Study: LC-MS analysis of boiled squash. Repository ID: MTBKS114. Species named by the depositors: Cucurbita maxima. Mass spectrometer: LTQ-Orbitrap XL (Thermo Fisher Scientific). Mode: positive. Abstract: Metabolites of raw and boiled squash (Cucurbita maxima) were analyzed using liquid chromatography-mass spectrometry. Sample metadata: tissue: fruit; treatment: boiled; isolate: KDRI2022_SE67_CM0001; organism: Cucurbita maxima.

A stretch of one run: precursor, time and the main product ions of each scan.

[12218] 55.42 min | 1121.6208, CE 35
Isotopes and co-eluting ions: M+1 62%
over 50%: [843.4126	1065.5508]
10 to 50%: [844.4592	1105.6655]
up to 10%: [509.1413	845.4695	863.4899	994.6091	1037.6622	1095.5114]

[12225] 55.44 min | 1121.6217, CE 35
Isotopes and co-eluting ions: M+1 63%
over 50%: [843.3821]
up to 10%: [509.2166]

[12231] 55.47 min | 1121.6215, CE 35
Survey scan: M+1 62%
over 50%: [843.4137]
up to 10%: [509.1519]

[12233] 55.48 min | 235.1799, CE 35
over 50%: [86.0047]
up to 10%: [86.9838]

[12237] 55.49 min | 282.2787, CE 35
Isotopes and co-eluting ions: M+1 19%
over 50%: [247.2251]
10 to 50%: [149.1335	264.7115]
up to 10%: [95.0008	97.1114	109.1381	111.0721	114.0611	121.1102	123.0616	125.0941	128.0722	135.1276	137.1229	139.1036	142.1828	151.1539	163.1498	165.1644	170.2059	177.2035	184.2224	191.2425	198.1445]

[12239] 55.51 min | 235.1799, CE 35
over 50%: [85.9935]
up to 10%: [87.0947]

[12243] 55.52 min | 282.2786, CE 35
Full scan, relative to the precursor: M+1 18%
over 50%: [247.2635	265.1808]
10 to 50%: [149.0434]
up to 10%: [95.0244	97.0626	109.0310	110.9968	113.9793	121.1089	123.0889	124.9729	128.1718	135.1066	137.1481	142.0786	151.0783	163.1390	165.0504	170.0883	177.1265	184.1217	191.1725	198.1670	212.2510	226.2761]

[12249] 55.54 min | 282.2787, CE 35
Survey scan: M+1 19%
over 50%: [247.2077	265.2018]
up to 10%: [97.0604	109.1498	111.0761	114.0822	121.0761	123.0779	125.0532	128.1564	134.1019	135.1424	139.0681	142.1573	149.1717	151.1008	156.0290	163.0867	165.1868	167.1127	170.1925	177.2090	181.0257	184.1440	191.0903	198.1293	212.2478]

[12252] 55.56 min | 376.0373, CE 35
over 50%: [307.9329]
up to 10%: [308.9220]

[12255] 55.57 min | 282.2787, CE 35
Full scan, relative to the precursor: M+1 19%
over 50%: [247.2166	265.1360]
up to 10%: [95.0444	97.0294	109.0889	111.1234	113.9665	121.1477	123.0617	125.0304	128.1076	134.0897	135.1804	137.0903	142.1091	149.0844	151.0920	156.1896	163.1877	165.1888	167.0751	170.1484	177.1491	184.1066	191.1694	198.1652	212.1990]

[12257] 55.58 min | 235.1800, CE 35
over 50%: [86.0278]
up to 10%: [87.0625]

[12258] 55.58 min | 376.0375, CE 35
over 50%: [307.9274]
up to 10%: [308.9323]

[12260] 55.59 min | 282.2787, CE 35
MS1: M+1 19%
over 50%: [247.1739	265.1889]
10 to 50%: [149.0868]
up to 10%: [95.0198	97.0714	109.0308	111.1393	123.0669	125.1223	128.0896	134.0987	135.1748	137.0901	139.0392	142.1539	151.1739	156.1790	163.1910	170.0986	177.1502	184.1148	191.2335	198.1733	226.2451]

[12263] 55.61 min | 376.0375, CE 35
over 50%: [307.9559]
up to 10%: [308.9302]

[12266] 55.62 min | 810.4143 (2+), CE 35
over 50%: [679.9233	736.4890]
10 to 50%: [665.8567	722.5385	788.0289	1164.5693	1221.5325]
up to 10%: [666.4924	727.9506	793.3102	801.6707	994.3481	1065.4313	1066.5214	1165.5630	1222.5712]

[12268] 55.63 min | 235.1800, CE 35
over 50%: [86.0132]
up to 10%: [87.0129]

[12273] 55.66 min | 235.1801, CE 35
over 50%: [86.0285]
up to 10%: [87.0458]

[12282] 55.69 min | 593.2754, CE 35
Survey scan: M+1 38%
over 50%: [533.3321]
10 to 50%: [534.3013]
up to 10%: [565.2639]

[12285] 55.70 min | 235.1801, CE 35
over 50%: [86.0092]
up to 10%: [87.1319]

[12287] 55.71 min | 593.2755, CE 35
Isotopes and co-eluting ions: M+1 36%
over 50%: [533.2849]
10 to 50%: [534.3311]
up to 10%: [565.3010]

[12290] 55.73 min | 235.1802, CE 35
over 50%: [85.9894]
up to 10%: [87.0048]

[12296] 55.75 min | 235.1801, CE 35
over 50%: [86.0559]
up to 10%: [87.1167]

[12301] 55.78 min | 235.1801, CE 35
over 50%: [85.9717]
up to 10%: [87.0901]

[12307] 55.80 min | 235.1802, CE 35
over 50%: [86.0235]
up to 10%: [87.0545]

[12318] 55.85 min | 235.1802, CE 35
over 50%: [86.0355]
up to 10%: [87.0205]

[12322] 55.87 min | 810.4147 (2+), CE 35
over 50%: [736.4435]
10 to 50%: [665.9556	679.7958	680.4138	722.5544	788.0573	1164.4814]
up to 10%: [727.5221	792.9550	793.6922	801.9163	994.4064	1065.3790	1165.5682	1221.4188	1222.5476]

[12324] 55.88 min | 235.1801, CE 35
over 50%: [85.9931]
up to 10%: [87.0170]

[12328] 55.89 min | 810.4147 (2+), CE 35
over 50%: [679.9478	736.4408]
10 to 50%: [665.9968	722.5185	788.0287	1164.4478	1221.5146]
up to 10%: [727.6763	792.7372	793.3745	801.5854	994.3856	1065.4397	1165.4553	1222.5959]

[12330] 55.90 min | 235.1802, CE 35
over 50%: [86.0201]
up to 10%: [86.9945]

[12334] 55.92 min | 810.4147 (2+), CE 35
over 50%: [736.4551]
10 to 50%: [665.9865	679.7930	680.4323	722.5652	787.9728	1065.4742	1164.4965	1221.5199]
up to 10%: [308.2340	727.7802	793.4336	801.6282	994.3398	1066.4928	1165.5103	1222.6102]
